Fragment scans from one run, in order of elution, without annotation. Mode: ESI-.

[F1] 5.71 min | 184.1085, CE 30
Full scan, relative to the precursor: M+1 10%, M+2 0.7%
peaks = [(42.002, 100.0)]

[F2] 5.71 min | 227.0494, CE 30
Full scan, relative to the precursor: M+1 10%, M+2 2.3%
peaks = [(59.016, 69.8), (102.058, 82.7), (121.030, 100.0)]

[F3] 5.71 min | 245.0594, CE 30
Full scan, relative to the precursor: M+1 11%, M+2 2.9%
peaks = [(46.996, 67.6), (60.994, 8.6), (116.955, 11.9), (120.944, 24.1), (124.968, 24.5), (130.080, 100.0), (135.055, 38.2)]

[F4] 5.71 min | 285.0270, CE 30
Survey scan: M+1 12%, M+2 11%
peaks = [(70.031, 7.0), (80.965, 48.7), (126.061, 46.8), (225.009, 100.0)]

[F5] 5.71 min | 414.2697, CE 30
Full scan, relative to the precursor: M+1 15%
peaks = [(130.088, 22.1), (143.117, 18.6), (144.116, 41.9), (145.092, 9.3), (242.192, 36.2), (299.173, 44.7), (370.177, 19.9), (370.257, 14.9), (370.279, 14.9), (414.276, 100.0)]

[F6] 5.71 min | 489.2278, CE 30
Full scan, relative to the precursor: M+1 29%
peaks = [(187.104, 3.9), (328.124, 10.3), (371.205, 2.7), (415.211, 5.8), (445.205, 100.0), (489.223, 26.8)]

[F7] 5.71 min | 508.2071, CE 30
peaks = [(113.107, 13.6), (157.101, 100.0), (184.114, 43.3)]

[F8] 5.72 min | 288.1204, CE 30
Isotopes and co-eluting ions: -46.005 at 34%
peaks = [(60.995, 62.3), (127.087, 45.0), (157.059, 100.0)]

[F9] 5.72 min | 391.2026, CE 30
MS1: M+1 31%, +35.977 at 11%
peaks = [(59.016, 72.2), (113.112, 100.0), (129.106, 26.7), (157.101, 29.5), (157.109, 88.4)]

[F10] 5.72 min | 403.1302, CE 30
peaks = [(112.041, 100.0)]

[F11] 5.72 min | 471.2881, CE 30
peaks = [(471.288, 85.7), (471.302, 100.0)]

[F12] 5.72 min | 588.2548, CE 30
peaks = [(540.286, 100.0)]

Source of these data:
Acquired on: ABI Sciex 6600 TripleTOF
Run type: pooled QC
Method: HILIC, negative mode
Sample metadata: material: Holobiont; chromatography: HILIC; ACQUITY UPLC BEH Amide (100 x 2.1mm,1.7um); sample source: holobiont
Title: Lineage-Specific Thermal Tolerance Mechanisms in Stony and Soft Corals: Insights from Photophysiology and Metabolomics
